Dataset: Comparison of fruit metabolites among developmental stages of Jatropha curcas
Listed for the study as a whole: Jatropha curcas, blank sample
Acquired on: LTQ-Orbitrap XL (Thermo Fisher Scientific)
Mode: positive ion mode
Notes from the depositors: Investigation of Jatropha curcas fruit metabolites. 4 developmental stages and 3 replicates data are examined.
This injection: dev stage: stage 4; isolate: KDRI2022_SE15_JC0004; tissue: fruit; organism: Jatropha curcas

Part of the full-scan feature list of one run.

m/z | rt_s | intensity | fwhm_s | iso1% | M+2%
187.126 | 350 | 1.3e5 | 13 | - | -
252.144 | 350 | 1.2e5 | 9 | - | -
438.780 | 350 | 1.0e5 | 9 | - | -
134.047 | 350 | 8.0e4 | 7 | - | -
193.998 | 350 | 7.8e4 | 7 | - | -
164.092 | 350 | 7.8e4 | 7 | - | -
134.042 | 350 | 6.9e4 | 10 | - | -
312.827 | 350 | 5.9e4 | 7 | - | -
481.822 | 350 | 5.9e4 | 7 | - | -
237.187 | 350 | 4.9e4 | 10 | - | -
243.026 | 350 | 4.5e4 | 15 | - | -
222.988 | 352 | 3.7e5 | 7 | - | -
320.965 | 352 | 3.4e5 | 7 | - | -
140.011 | 352 | 2.8e5 | 10 | - | -
395.059 | 352 | 2.6e5 | 13 | 16 | -
245.983 | 352 | 2.3e5 | 10 | - | -
167.022 | 352 | 2.0e5 | 8 | - | -
272.873 | 352 | 1.6e5 | 8 | - | -
148.074 | 352 | 1.6e5 | 10 | - | -
159.042 | 352 | 1.3e5 | 13 | - | -
265.014 | 352 | 1.2e5 | 10 | - | -
358.921 | 352 | 1.2e5 | 7 | - | -
113.000 | 352 | 1.0e5 | 12 | - | -
312.984 | 352 | 9.7e4 | 7 | - | -
258.145 | 352 | 9.7e4 | 8 | - | -
293.027 | 352 | 8.4e4 | 10 | - | -
168.006 | 352 | 5.3e4 | 7 | - | -
285.014 | 352 | 4.7e4 | 12 | - | -
408.806 | 352 | 4.5e4 | 7 | - | -
148.060 | 353 | 3.5e5 | 7 | - | -
349.981 | 353 | 1.2e5 | 7 | - | -
147.083 | 353 | 1.2e5 | 7 | - | -
147.080 | 353 | 1.2e5 | 10 | - | -
557.112 | 353 | 8.5e4 | 10 | - | -
147.082 | 353 | 7.6e4 | 8 | - | -
101.071 | 353 | 6.3e4 | 10 | - | -
414.908 | 353 | 5.6e4 | 10 | - | -
173.998 | 353 | 5.0e4 | 7 | - | -
422.890 | 353 | 4.9e4 | 7 | - | -
404.140 | 353 | 4.9e4 | 7 | - | -
346.978 | 353 | 4.8e4 | 12 | - | -
705.185 | 353 | 4.5e4 | 10 | - | -
605.019 | 353 | 4.4e4 | 8 | - | -
253.092 | 355 | 3.8e5 | 15 | 9 | -
286.957 | 355 | 3.4e5 | 8 | - | -
290.064 | 355 | 2.7e5 | 6 | - | -
320.006 | 355 | 2.2e5 | 5 | - | -
354.959 | 355 | 2.1e5 | 10 | - | -
147.074 | 355 | 1.7e5 | 5 | - | -
249.001 | 355 | 1.5e5 | 10 | - | -
422.975 | 355 | 1.1e5 | 12 | - | -
384.934 | 355 | 1.1e5 | 7 | - | -
357.962 | 355 | 1.0e5 | 7 | - | -
411.054 | 355 | 9.2e4 | 10 | - | -
332.980 | 355 | 8.7e4 | 10 | - | -
172.072 | 355 | 6.8e4 | 8 | - | -
374.130 | 355 | 6.7e4 | 8 | - | -
275.124 | 355 | 6.6e4 | 10 | - | -
331.150 | 355 | 6.2e4 | 6 | - | -
430.957 | 355 | 6.1e4 | 5 | - | -
184.077 | 355 | 5.3e4 | 10 | - | -
273.119 | 355 | 5.2e4 | 6 | - | -
351.069 | 355 | 4.9e4 | 10 | - | -
295.114 | 355 | 4.7e4 | 6 | - | -
405.010 | 355 | 4.2e4 | 10 | - | -
145.050 | 357 | 4.9e5 | 5 | - | -
385.019 | 357 | 1.9e5 | 17 | - | -
365.048 | 357 | 1.4e5 | 8 | - | -
162.076 | 357 | 1.2e5 | 10 | - | -
258.118 | 357 | 1.1e5 | 8 | - | -
397.075 | 357 | 1.0e5 | 29 | - | -
191.066 | 357 | 9.9e4 | 11 | - | -
393.001 | 357 | 8.1e4 | 8 | - | -
321.058 | 357 | 5.3e4 | 6 | - | -
288.129 | 357 | 5.3e4 | 8 | - | -
160.035 | 357 | 4.5e4 | 6 | - | -
102.055 | 358 | 4.1e5 | 13 | - | -
206.102 | 358 | 3.4e5 | 10 | - | -
261.145 | 358 | 2.7e5 | 8 | - | -
399.090 | 358 | 2.5e5 | 13 | - | -
170.058 | 358 | 9.1e4 | 8 | - | -
459.111 | 358 | 7.7e4 | 11 | - | -
247.058 | 358 | 7.4e4 | 11 | - | -
244.093 | 358 | 6.9e4 | 6 | - | -
132.066 | 358 | 5.7e4 | 13 | - | -
169.050 | 358 | 5.4e4 | 8 | - | -
187.060 | 358 | 5.0e4 | 18 | - | -
155.010 | 358 | 4.9e4 | 15 | - | -
289.103 | 360 | 2.0e5 | 10 | - | -
221.113 | 360 | 1.1e5 | 8 | - | -
148.063 | 360 | 1.1e5 | 11 | - | -
328.124 | 360 | 1.1e5 | 8 | - | -
225.016 | 360 | 8.9e4 | 13 | - | -
105.104 | 360 | 8.4e4 | 10 | - | -
149.058 | 360 | 5.6e4 | 8 | - | -
219.047 | 360 | 4.3e4 | 16 | - | -
193.071 | 361 | 5.0e5 | 18 | 8 | -
361.134 | 361 | 3.8e5 | 11 | 12 | -
197.066 | 361 | 1.6e5 | 13 | - | -
441.101 | 361 | 1.5e5 | 22 | - | -
